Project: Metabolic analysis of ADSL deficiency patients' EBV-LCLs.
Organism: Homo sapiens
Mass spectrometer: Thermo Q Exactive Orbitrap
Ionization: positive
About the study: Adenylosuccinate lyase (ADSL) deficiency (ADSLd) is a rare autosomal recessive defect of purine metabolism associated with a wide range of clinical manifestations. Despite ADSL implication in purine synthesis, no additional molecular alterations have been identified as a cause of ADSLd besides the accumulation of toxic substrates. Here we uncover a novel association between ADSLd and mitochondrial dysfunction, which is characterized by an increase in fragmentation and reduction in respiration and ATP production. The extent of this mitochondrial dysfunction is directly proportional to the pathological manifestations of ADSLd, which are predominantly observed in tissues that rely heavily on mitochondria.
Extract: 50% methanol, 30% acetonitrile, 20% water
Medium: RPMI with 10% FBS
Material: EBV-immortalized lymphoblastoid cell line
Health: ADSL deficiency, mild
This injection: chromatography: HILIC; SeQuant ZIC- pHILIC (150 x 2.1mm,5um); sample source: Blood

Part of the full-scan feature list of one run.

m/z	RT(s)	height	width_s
158.173	911	1.2e5	87
98.060	911	7.7e4	45
241.144	914	8.0e4	83
212.127	917	1.6e5	17
184.133	918	9.0e4	130
286.201	918	8.6e4	112
214.144	918	7.8e4	24
124.041	918	7.6e4	62
360.047	919	1.6e5	272
712.076	920	8.2e4	9
130.086	922	5.2e5	18
124.076	922	8.3e4	107
358.200	923	8.0e4	9
177.087	923	7.8e4	33
304.212	925	7.4e4	91
98.984	928	3.8e5	5
124.041	928	9.0e4	8
712.220	928	8.0e4	10
226.068	929	1.5e5	116
388.254	931	2.9e5	469
154.044	933	8.8e4	28
198.185	933	7.3e4	64
173.092	934	1.9e5	397
828.757	934	8.5e4	8
189.179	934	8.5e4	85
272.186	934	7.1e4	40
231.134	936	8.5e4	65
358.050	938	1.5e5	277
170.118	939	1.4e5	377
242.158	939	9.0e4	46
237.170	939	8.8e4	275
249.144	939	7.4e4	32
175.108	941	1.7e5	11
326.852	941	7.8e4	51
476.306	942	1.4e5	391
252.163	942	1.3e5	10
206.140	942	8.2e4	87
175.139	943	1.4e5	18
610.184	943	8.1e4	210
175.109	945	4.4e5	20
828.256	945	3.3e5	15
712.219	945	9.1e4	33
187.097	945	8.1e4	57
175.142	946	3.6e5	8
160.181	946	2.0e5	262
175.054	946	1.1e5	15
191.128	946	9.5e4	151
210.113	946	7.7e4	8
372.066	946	7.2e4	19
125.038	947	1.2e5	191
304.212	947	8.3e4	10
130.098	948	6.0e5	18
158.092	948	4.8e5	18
368.196	948	2.6e5	14
219.083	948	1.6e5	15
70.064	948	1.2e5	9
197.101	950	4.3e5	15
127.098	950	2.1e5	22
134.081	950	1.5e5	260
173.081	950	1.5e5	126
141.091	950	1.1e5	83
165.068	950	1.0e5	223
207.138	950	7.7e4	6
214.107	950	7.6e4	20
290.160	950	7.3e4	15
349.230	951	1.9e5	11
175.101	951	1.1e5	17
175.134	951	7.5e4	9
212.085	952	2.2e5	243
212.087	952	1.9e5	60
157.108	952	1.1e5	25
270.148	952	9.6e4	18
175.150	952	7.3e4	10
452.394	952	7.1e4	27
175.144	953	2.3e5	17
175.184	953	1.4e5	13
710.507	953	1.2e5	8
257.933	953	8.6e4	11
235.169	953	7.5e4	36
123.040	955	6.2e5	272
112.087	955	2.3e5	310
712.075	955	9.9e4	14
212.081	955	8.7e4	19
96.044	955	7.3e4	214
98.984	956	4.3e5	9
175.097	956	2.0e5	11
140.021	956	1.7e5	272
128.082	956	1.4e5	25
110.060	956	1.1e5	173
153.091	956	1.1e5	373
74.060	956	1.0e5	126
196.097	956	9.1e4	131
183.113	956	8.7e4	38
212.109	956	8.3e4	23
151.112	956	7.9e4	71
155.070	956	7.4e4	15
114.055	957	1.5e5	381
139.050	957	1.2e5	11
272.150	957	8.7e4	125
182.081	960	7.5e4	148
153.066	960	7.3e4	151
128.107	961	7.7e4	130
372.186	962	7.8e4	190
171.102	962	7.3e4	60
237.148	964	7.9e4	34
240.171	964	7.2e4	59
98.984	965	4.6e5	8
189.135	966	5.4e5	15
272.185	967	8.1e4	126
124.041	969	8.4e4	116
621.569	971	1.5e5	9
113.071	971	8.7e4	372
221.138	971	8.7e4	132
167.013	971	8.3e4	118
162.076	973	1.0e5	114
212.081	973	7.6e4	114
98.984	975	4.2e5	19
142.123	978	1.1e5	129
167.082	978	8.8e4	6
218.186	979	5.0e5	50
337.899	979	1.2e5	15
201.160	980	7.2e4	67
828.089	981	2.0e5	14
115.087	981	8.0e4	80
206.140	981	7.5e4	116
186.124	983	8.4e4	127
118.082	983	7.6e4	127
140.070	983	7.3e4	8
219.190	983	7.3e4	31
143.107	984	1.0e5	154
228.084	987	1.2e5	126
143.011	987	9.6e4	72
260.880	989	1.5e5	194
209.154	990	7.4e4	61
237.196	992	7.1e4	114
85.051	995	1.1e5	273
276.196	997	3.0e5	381
167.082	997	1.1e5	34
252.159	997	7.5e4	123
222.170	998	1.4e5	286
150.091	998	7.1e4	43
155.107	999	8.4e4	223
202.144	999	7.2e4	44
179.128	999	7.2e4	113
120.972	999	7.1e4	112
197.117	1001	1.4e5	363
166.064	1001	1.4e5	101
235.169	1001	7.8e4	113
184.133	1001	7.6e4	112
183.078	1001	7.2e4	27
139.075	1001	7.1e4	107
159.076	1002	9.8e4	126
129.127	1002	8.8e4	132
146.165	1002	8.0e4	205
111.044	1003	1.3e5	402
140.071	1003	1.0e5	20
225.123	1003	7.6e4	132
98.984	1004	4.0e5	6
172.097	1004	2.0e5	398
216.123	1004	1.4e5	372
186.113	1006	1.3e5	402
169.086	1006	8.6e4	131
118.090	1007	7.2e4	45
162.984	1008	1.1e5	211
709.647	1008	8.9e4	25
621.194	1008	8.0e4	14
98.984	1009	4.3e5	15
179.107	1009	9.5e4	128
155.054	1009	8.3e4	114
168.102	1009	7.2e4	93
208.108	1009	7.2e4	53
164.067	1011	7.5e5	272
146.081	1011	2.1e5	398
140.070	1011	7.9e4	5
182.081	1011	7.6e4	74
141.051	1012	1.8e5	225
193.095	1013	1.5e5	113
621.568	1013	1.1e5	18
828.590	1013	1.1e5	15
116.002	1015	7.6e4	137
227.139	1016	7.7e4	12
140.070	1017	8.0e4	9
262.144	1023	7.1e4	72
98.984	1025	4.2e5	13
105.066	1025	7.4e4	51
621.695	1026	9.6e4	28
225.148	1027	8.5e4	127
318.264	1028	1.1e5	118
139.050	1034	1.3e5	112
177.055	1034	1.3e5	386
828.589	1034	9.4e4	22
306.254	1034	9.0e4	122
167.082	1036	1.1e5	23
230.175	1036	7.1e4	42
168.065	1036	7.1e4	27
348.029	1037	1.5e5	207
254.994	1039	8.2e4	125
709.647	1041	1.2e5	10
250.051	1042	5.6e5	106
98.984	1044	4.2e5	6
